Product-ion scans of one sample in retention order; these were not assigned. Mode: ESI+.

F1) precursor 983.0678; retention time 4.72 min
**≤ 15 %** 427.380, 474.966, 484.585, 559.667, 603.456, 617.921, 652.214, 742.628, 758.145, 923.000, 924.024, 943.995, 952.450
**> 15 %** 922.016

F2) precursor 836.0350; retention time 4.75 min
**≤ 15 %** 401.103, 504.933, 561.890, 569.966, 576.509, 596.994, 635.942, 662.462, 676.873, 695.116
**> 15 %** 696.225, 808.002, 809.001, 836.026

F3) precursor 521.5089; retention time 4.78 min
**> 15 %** 328.677, 339.970, 348.985, 386.474, 395.484, 406.790, 411.910, 416.969, 424.469, 429.032, 429.168, 433.953, 442.481, 474.134

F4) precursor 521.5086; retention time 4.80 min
**> 15 %** 312.973, 339.975, 386.979, 387.475, 395.480, 407.246, 424.461, 424.492, 433.478, 442.484, 451.487, 452.003, 498.483, 504.452

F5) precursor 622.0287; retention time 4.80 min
**≤ 15 %** 253.055, 273.960, 290.928, 322.822, 342.047, 397.000, 465.277, 482.864, 489.070, 531.514, 539.991, 547.821
**> 15 %** 540.025, 622.029

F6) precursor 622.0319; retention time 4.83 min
**≤ 15 %** 171.944, 233.074, 326.967, 327.226, 349.171, 385.382, 446.786, 468.963, 551.105, 569.036
**> 15 %** 172.906, 434.156, 558.013, 622.034

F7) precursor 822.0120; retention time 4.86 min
**≤ 15 %** 324.947, 362.973, 414.978, 432.811, 457.182, 496.968, 502.670, 532.834, 556.992, 577.997, 598.729
**> 15 %** 345.008, 640.901, 822.018

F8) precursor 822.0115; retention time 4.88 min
**> 15 %** 331.224, 342.843, 426.955, 464.715, 473.011, 492.904, 535.813, 578.920, 607.336, 632.856, 693.947, 715.051, 720.990, 731.769

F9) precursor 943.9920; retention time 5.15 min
**≤ 15 %** 263.064, 359.030, 395.484, 432.477, 507.481, 569.050, 599.200, 661.313, 682.640, 738.834, 743.934, 902.004, 904.995
**> 15 %** 943.994

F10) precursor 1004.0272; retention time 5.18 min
**≤ 15 %** 421.035, 517.534, 526.985, 547.510, 858.507, 874.051, 900.190, 936.830, 995.960
**> 15 %** 620.458, 850.814, 944.000, 944.995, 946.008

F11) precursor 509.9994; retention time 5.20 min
**> 15 %** 236.993, 282.023, 340.865, 348.831, 353.124, 386.463, 409.934, 421.501, 424.484, 442.486, 442.993, 453.962, 465.145, 498.480

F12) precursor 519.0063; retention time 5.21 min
**> 15 %** 265.011, 356.034, 371.064, 384.386, 386.467, 386.991, 388.848, 395.486, 424.476, 433.471, 443.116, 451.487, 480.116, 480.484

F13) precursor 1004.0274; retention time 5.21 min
**≤ 15 %** 185.044, 438.897, 448.944, 469.055, 582.656, 627.017, 636.842, 703.756, 724.969, 884.022, 888.367, 911.416, 944.993
**> 15 %** 943.988

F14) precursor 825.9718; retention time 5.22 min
**≤ 15 %** 248.983, 311.005, 334.151, 508.296, 560.044, 574.905, 599.497, 605.899, 647.933, 667.166, 695.941, 822.019, 823.014
**> 15 %** 825.966

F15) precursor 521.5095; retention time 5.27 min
**> 15 %** 297.993, 310.883, 321.005, 343.968, 395.485, 397.478, 424.470, 425.482, 433.498, 435.168, 442.486, 443.239, 451.486, 478.045

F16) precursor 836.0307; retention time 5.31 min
**≤ 15 %** 309.030, 491.077, 491.773, 502.888, 609.018, 610.241, 675.994, 683.290, 781.029
**> 15 %** 337.042, 807.990, 808.190, 808.999, 836.029

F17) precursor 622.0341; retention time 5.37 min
**≤ 15 %** 261.115, 322.979, 342.007, 354.963, 412.058, 426.010, 447.176, 462.199, 477.998, 480.486, 569.133, 584.229, 593.037
**> 15 %** 622.029

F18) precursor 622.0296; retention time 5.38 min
**≤ 15 %** 250.983, 315.071, 337.109, 351.997, 438.925, 444.112, 482.753, 487.659, 498.798, 530.716, 534.969, 540.004
**> 15 %** 206.991, 622.025

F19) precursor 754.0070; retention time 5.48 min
**≤ 15 %** 276.130, 344.838, 395.008, 398.814, 496.009, 519.726, 527.013, 588.010, 617.981, 678.918, 697.032
**> 15 %** 413.019, 711.963, 713.965

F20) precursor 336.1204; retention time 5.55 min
**≤ 15 %** 202.900, 250.094, 282.852, 287.016, 290.897, 290.978, 291.200, 303.150, 308.088, 315.204, 317.029
**> 15 %** 336.123

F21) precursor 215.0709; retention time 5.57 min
**> 15 %** 184.107, 192.083, 196.117, 212.108

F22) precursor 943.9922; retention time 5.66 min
**≤ 15 %** 261.090, 376.862, 381.390, 389.985, 480.484, 480.984, 490.905, 550.493, 596.808, 657.417, 682.640, 756.954, 825.017
**> 15 %** 943.992

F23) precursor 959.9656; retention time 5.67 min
**≤ 15 %** 250.187, 328.222, 378.004, 617.367, 620.641, 769.323, 828.128, 841.107, 874.960, 879.461, 921.222, 927.984
**> 15 %** 433.254, 957.985

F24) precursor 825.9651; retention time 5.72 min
**≤ 15 %** 255.059, 316.892, 346.995, 348.836, 406.825, 512.975, 525.067, 622.724, 650.907, 713.002, 768.744
**> 15 %** 758.044, 822.042, 825.968

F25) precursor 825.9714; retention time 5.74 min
**≤ 15 %** 357.131, 463.951, 474.940, 502.729, 526.000, 573.042, 598.032, 625.692, 625.775, 682.990, 822.047, 824.046
**> 15 %** 610.611, 825.967

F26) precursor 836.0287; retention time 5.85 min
**≤ 15 %** 344.896, 613.763, 772.933
**> 15 %** 222.228, 317.155, 322.997, 490.996, 491.046, 492.344, 575.506, 615.174, 807.998, 809.009, 836.026

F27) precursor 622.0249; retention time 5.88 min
**≤ 15 %** 245.135, 286.979, 319.211, 363.909, 385.038, 425.773, 439.083, 461.096, 480.835, 495.834
**> 15 %** 292.894, 540.018, 601.023, 622.026

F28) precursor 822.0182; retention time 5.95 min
**≤ 15 %** 210.846, 293.172, 310.110, 449.182, 458.893, 468.847, 475.162, 502.980, 558.859, 592.692, 606.818, 765.989, 784.063
**> 15 %** 822.010

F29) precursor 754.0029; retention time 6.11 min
**≤ 15 %** 336.806, 523.227, 579.837, 592.322, 607.083
**> 15 %** 226.122, 312.148, 367.206, 410.815, 526.787, 533.746, 582.133, 711.959, 713.988

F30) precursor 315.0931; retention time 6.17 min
**≤ 15 %** 191.000, 224.062, 226.046, 227.036, 228.022, 233.069, 265.014, 281.054, 300.066
**> 15 %** 207.034, 223.068, 225.043, 283.029, 299.061

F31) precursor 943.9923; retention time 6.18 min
**≤ 15 %** 399.185, 450.781, 559.989, 591.041, 612.218, 655.852, 791.095, 845.000
**> 15 %** 239.080, 296.989, 500.004, 599.722, 682.648, 943.991

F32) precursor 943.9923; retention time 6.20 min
**≤ 15 %** 337.081, 370.070, 442.993, 473.192, 476.910, 481.083, 571.041, 648.627, 682.634, 683.652, 696.452, 828.830, 869.379
**> 15 %** 944.004

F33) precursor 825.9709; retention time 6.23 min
**≤ 15 %** 180.136, 230.002, 339.290, 397.891, 518.976, 573.030, 578.529, 638.906, 640.631, 667.470, 745.048, 786.998, 822.010
**> 15 %** 825.966

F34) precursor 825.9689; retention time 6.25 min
**≤ 15 %** 719.829, 728.940, 733.399
**> 15 %** 239.054, 303.186, 535.632, 560.345, 596.713, 611.032, 703.099, 706.997, 822.017, 823.011, 825.964

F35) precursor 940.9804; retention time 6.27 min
**> 15 %** 221.012, 342.898, 424.464, 430.438, 480.479, 654.050, 656.923, 690.518, 758.907, 791.094, 831.270, 877.000, 902.005, 922.996

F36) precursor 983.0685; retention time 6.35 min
**≤ 15 %** 314.057, 327.871, 650.869, 744.128, 814.991, 879.414
**> 15 %** 523.002, 662.826, 752.360, 800.692, 838.948, 922.018, 923.011, 944.001

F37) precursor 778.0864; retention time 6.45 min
**≤ 15 %** 210.850, 268.875, 309.194, 458.315, 483.300, 563.986, 575.492, 596.804, 622.991, 703.233
**> 15 %** 190.056, 424.895, 676.773, 693.991

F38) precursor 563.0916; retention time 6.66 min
**≤ 15 %** 226.182, 241.003, 288.056, 370.832, 376.199, 399.898, 401.974, 408.852, 415.169
**> 15 %** 297.133, 332.796, 415.282, 452.017, 563.096

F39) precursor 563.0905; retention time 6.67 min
**≤ 15 %** 228.999, 255.017, 283.017, 287.013, 287.150, 293.029, 330.956, 346.996, 427.869, 453.179, 453.942, 491.092, 546.537
**> 15 %** 563.086

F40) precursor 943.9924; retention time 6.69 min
**≤ 15 %** 355.068, 517.693, 546.783, 556.033, 564.646, 588.853, 650.608, 664.138, 756.891, 791.491, 820.934
**> 15 %** 682.638, 683.644, 943.993

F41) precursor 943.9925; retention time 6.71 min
**≤ 15 %** 218.962, 346.936, 395.007, 480.472, 480.984, 665.626, 797.016, 829.679, 843.043, 917.477
**> 15 %** 373.092, 433.485, 682.634, 943.987

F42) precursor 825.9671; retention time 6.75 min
**≤ 15 %** 427.246, 461.120, 500.013, 507.878, 617.714, 625.051, 641.030, 648.850, 721.036, 741.201, 780.107, 804.422
**> 15 %** 822.015, 825.967

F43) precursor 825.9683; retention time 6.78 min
**≤ 15 %** 319.199, 465.031, 492.702, 551.500, 636.929, 703.028
**> 15 %** 277.095, 488.853, 524.824, 594.824, 652.915, 670.624, 821.992, 825.978

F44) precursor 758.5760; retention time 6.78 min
**≤ 15 %** 244.879, 313.273, 418.656, 459.052, 547.861, 570.222, 608.680, 622.020, 678.645
**> 15 %** 184.074, 286.905, 400.098, 675.035, 712.952

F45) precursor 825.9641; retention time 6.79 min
**≤ 15 %** 176.041, 348.977, 469.260, 582.126, 597.013, 598.719, 606.306, 635.654, 646.963, 687.717, 742.183
**> 15 %** 319.335, 668.658, 825.967

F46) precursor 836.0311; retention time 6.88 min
**≤ 15 %** 535.285, 572.485, 685.043
**> 15 %** 184.080, 313.285, 424.231, 519.883, 575.508, 613.467, 670.984, 761.024, 808.002, 808.985, 836.033

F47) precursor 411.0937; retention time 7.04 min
**≤ 15 %** 209.038, 224.035, 229.035, 230.021, 288.998, 300.075
**> 15 %** 224.058, 225.061, 226.040, 227.040, 228.046, 301.059, 302.061, 411.091

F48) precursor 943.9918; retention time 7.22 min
**≤ 15 %** 201.005, 255.004, 282.282, 359.360, 424.498, 447.011, 484.923, 554.846, 619.544, 768.780
**> 15 %** 358.298, 410.864, 683.637, 943.993

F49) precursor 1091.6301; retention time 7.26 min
**≤ 15 %** 186.122, 361.307, 821.616, 994.475, 1007.857, 1013.089, 1034.908, 1050.830, 1073.051
**> 15 %** 387.164, 508.432, 666.651, 777.744, 1091.637

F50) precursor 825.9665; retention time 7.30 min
**≤ 15 %** 201.976, 233.074, 288.174, 298.139, 366.185, 421.153, 469.045, 594.926, 685.230, 780.902, 823.023, 824.042
**> 15 %** 822.018, 825.973

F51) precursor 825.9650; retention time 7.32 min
**≤ 15 %** 409.250, 540.012, 550.258, 655.521
**> 15 %** 222.026, 487.193, 549.475, 581.941, 614.969, 666.527, 704.092, 785.331, 822.019, 825.971

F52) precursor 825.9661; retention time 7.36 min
**≤ 15 %** 227.089, 402.188, 403.956, 459.133, 467.887, 507.087, 555.155, 575.510, 626.406, 698.177, 712.400, 820.430, 823.525
**> 15 %** 825.969

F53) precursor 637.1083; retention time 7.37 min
**≤ 15 %** 173.092, 204.076, 227.013, 327.959, 357.039, 359.978, 360.028, 374.800, 374.832, 415.044, 416.028, 433.666, 456.747
**> 15 %** 637.107

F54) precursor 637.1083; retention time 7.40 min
**> 15 %** 173.022, 205.991, 209.092, 317.954, 327.288, 340.021, 342.190, 449.001, 461.244, 478.324, 527.000, 620.225, 621.087, 637.099

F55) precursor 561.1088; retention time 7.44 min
**≤ 15 %** 225.042, 229.124, 259.044, 263.820, 273.951, 302.061, 309.196, 337.105, 355.078, 406.732, 429.070, 461.176, 559.130
**> 15 %** 561.110

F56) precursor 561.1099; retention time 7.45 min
**≤ 15 %** 201.120, 226.060, 227.041, 229.019, 248.036, 281.042, 287.003, 299.059, 300.062, 303.064, 322.824, 475.176, 559.178
**> 15 %** 561.107

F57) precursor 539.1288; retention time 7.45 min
**≤ 15 %** 343.184
**> 15 %** 223.064, 225.043, 226.044, 227.045, 254.822, 267.005, 282.057, 299.061, 300.064, 315.188, 341.049, 355.077, 356.072

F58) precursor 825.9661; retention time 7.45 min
**≤ 15 %** 412.703, 537.020, 572.693, 640.502, 680.051, 727.007, 729.849, 743.090, 791.251, 806.595, 812.964
**> 15 %** 822.021, 823.050, 825.969

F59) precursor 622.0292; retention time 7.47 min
**≤ 15 %** 292.934, 317.006, 324.033, 346.947, 370.214, 383.167, 385.256, 479.003, 539.261, 540.002, 541.002, 545.242, 585.256
**> 15 %** 622.028

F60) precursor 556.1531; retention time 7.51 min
**≤ 15 %** 207.033, 226.042, 281.051, 300.059, 335.026, 357.053, 359.052
**> 15 %** 223.063, 225.043, 227.018, 285.007, 299.064, 355.070, 356.068

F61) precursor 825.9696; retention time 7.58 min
**≤ 15 %** 312.878, 424.955, 502.318, 526.195, 561.508, 566.558, 684.646, 693.016, 707.143, 810.538, 823.566
**> 15 %** 314.276, 580.522, 825.968

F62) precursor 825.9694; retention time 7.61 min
**≤ 15 %** 226.110, 415.714, 470.892, 498.537, 514.327, 727.433, 740.380, 767.486, 795.219, 802.542, 823.961
**> 15 %** 335.171, 822.014, 825.960

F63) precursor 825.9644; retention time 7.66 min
**≤ 15 %** 214.159, 258.817, 768.491, 822.014, 824.367
**> 15 %** 293.246, 373.008, 377.210, 479.304, 492.258, 580.543, 746.438, 823.021, 825.967

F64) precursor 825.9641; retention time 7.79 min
**≤ 15 %** 261.033, 284.125, 287.183, 482.287, 497.228, 566.541, 575.521, 612.508, 759.605, 785.512, 808.160, 824.255
**> 15 %** 821.997, 825.965

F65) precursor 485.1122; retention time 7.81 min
**≤ 15 %** 223.063, 224.061, 226.046, 228.043, 229.021, 281.051, 285.029
**> 15 %** 225.060, 227.041, 283.048, 299.064, 300.061, 301.058, 485.110

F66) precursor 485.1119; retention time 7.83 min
**≤ 15 %** 223.066, 224.063, 226.046, 282.053, 283.051, 287.010, 299.061, 303.054
**> 15 %** 225.043, 227.041, 300.060, 301.058, 302.060, 485.112

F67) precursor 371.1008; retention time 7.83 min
**≤ 15 %** 205.064, 265.034, 269.996, 283.125, 297.945, 301.053, 302.068, 330.317
**> 15 %** 266.992, 268.984, 285.012, 286.022, 299.062, 303.020

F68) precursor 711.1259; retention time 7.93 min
**≤ 15 %** 267.994, 289.174, 298.272, 302.044, 303.024, 360.021, 360.061, 388.725, 417.028, 449.194, 589.524
**> 15 %** 707.388, 708.395, 711.131

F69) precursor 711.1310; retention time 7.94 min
**≤ 15 %** 229.026, 239.230, 298.281, 341.063, 343.014, 359.036, 372.103, 408.865, 438.351, 664.637, 681.511
**> 15 %** 707.399, 708.394, 711.128

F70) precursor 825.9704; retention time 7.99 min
**≤ 15 %** 234.976, 259.071, 263.232, 309.010, 314.282, 372.385, 522.424, 565.550, 597.045, 702.350, 760.436
**> 15 %** 544.006, 809.601, 825.969

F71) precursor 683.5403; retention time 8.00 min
**≤ 15 %** 221.125, 233.067, 242.176, 243.144, 258.250, 322.089, 336.279, 353.164, 390.179, 625.260
**> 15 %** 353.265, 354.275, 355.258, 439.210

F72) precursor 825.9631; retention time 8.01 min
**≤ 15 %** 248.034, 291.075, 410.383, 468.848, 480.326, 505.313, 528.179, 548.799, 575.496, 767.540, 804.566, 819.492, 822.011
**> 15 %** 825.970

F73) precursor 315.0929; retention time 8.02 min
**≤ 15 %** 266.019, 301.055
**> 15 %** 225.043, 227.025, 248.987, 265.020, 266.999, 268.995, 281.051, 283.031, 284.032, 285.027, 299.061, 300.062

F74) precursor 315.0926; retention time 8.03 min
**> 15 %** 225.043, 227.019, 248.991, 249.990, 265.021, 267.000, 268.001, 268.993, 281.048, 283.032, 284.030, 299.062, 300.066, 301.058

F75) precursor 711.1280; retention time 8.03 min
**≤ 15 %** 256.157, 282.270, 287.017, 289.183, 305.891, 355.067, 359.029, 360.031, 417.023, 419.999, 526.696, 545.301, 695.111
**> 15 %** 711.126

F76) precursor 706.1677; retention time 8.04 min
**> 15 %** 184.075, 223.067, 227.024, 285.012, 300.061, 355.071, 356.081, 357.065, 359.028, 400.981, 415.036, 416.036, 417.032, 418.993

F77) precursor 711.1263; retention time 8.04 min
**≤ 15 %** 224.069, 226.041, 285.014, 301.050, 356.055, 359.029, 360.033, 361.021, 415.057, 417.036, 418.994, 497.803, 709.466
**> 15 %** 711.128

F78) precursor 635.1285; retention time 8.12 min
**≤ 15 %** 186.908, 223.064, 275.200, 285.018, 287.020, 299.061, 300.056, 301.064, 341.266, 355.066, 357.060, 359.060, 361.026
**> 15 %** 635.129

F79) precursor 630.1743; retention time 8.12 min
**≤ 15 %** 207.032, 226.046, 356.068, 359.033, 360.033, 429.089, 430.091
**> 15 %** 223.063, 225.045, 281.052, 285.011, 299.065, 300.060, 355.069

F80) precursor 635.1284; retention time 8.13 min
**≤ 15 %** 224.060, 225.044, 227.039, 285.002, 299.065, 300.069, 301.061, 355.069, 356.062, 357.063, 359.066, 361.022, 431.083
**> 15 %** 635.124

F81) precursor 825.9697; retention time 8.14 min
**≤ 15 %** 220.036, 249.077, 272.239, 274.975, 507.218, 613.749, 649.026, 788.652, 811.473
**> 15 %** 184.070, 280.268, 318.998, 662.565, 825.962

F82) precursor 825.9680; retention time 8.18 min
**≤ 15 %** 219.004, 223.061, 375.034, 502.892, 517.160, 532.231, 575.497, 691.006, 711.116, 816.033
**> 15 %** 538.252, 554.012, 713.124, 825.972

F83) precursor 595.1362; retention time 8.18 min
**≤ 15 %** 281.133, 301.052, 317.018
**> 15 %** 207.031, 225.042, 281.052, 285.002, 286.016, 299.060, 300.062, 329.967, 351.041, 355.070, 357.062

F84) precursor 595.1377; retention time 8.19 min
**≤ 15 %** 227.033, 228.021, 247.009, 267.993
**> 15 %** 225.040, 226.042, 281.047, 285.010, 297.077, 299.061, 300.059, 301.059, 355.070, 356.068

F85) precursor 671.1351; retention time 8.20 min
**> 15 %** 224.071, 281.052, 299.059, 300.057, 326.964, 344.973, 359.032, 400.983, 401.980, 415.035, 418.991, 420.002, 460.953, 575.497

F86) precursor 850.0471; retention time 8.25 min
**≤ 15 %** 675.976
**> 15 %** 808.003, 809.003

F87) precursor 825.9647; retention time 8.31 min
**> 15 %** 251.120, 274.970, 315.066, 333.136, 432.076, 474.138, 489.291, 559.224, 721.472, 744.502, 767.527, 805.385, 819.444, 823.011

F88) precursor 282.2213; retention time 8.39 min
**≤ 15 %** 200.197, 211.131, 277.178
**> 15 %** 282.224

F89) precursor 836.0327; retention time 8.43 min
**≤ 15 %** 262.046, 324.138, 600.742, 693.960
**> 15 %** 256.818, 291.195, 575.503, 576.515, 577.492, 577.524, 722.974, 767.479, 803.408, 836.041

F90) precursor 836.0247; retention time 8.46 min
**> 15 %** 237.106, 237.125, 255.232, 475.292, 573.501, 575.504, 576.508, 577.519, 591.489, 780.546, 807.998, 833.512, 833.649, 836.021

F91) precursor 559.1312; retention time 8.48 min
**≤ 15 %** 227.039, 269.001, 283.054, 285.017, 287.004, 300.062
**> 15 %** 223.066, 224.062, 226.040, 286.010, 299.064, 301.057, 357.068, 559.131

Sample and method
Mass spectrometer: maXis
Method: C18 reversed phase, ESI, maXis Q-TOF
Run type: blank
Title: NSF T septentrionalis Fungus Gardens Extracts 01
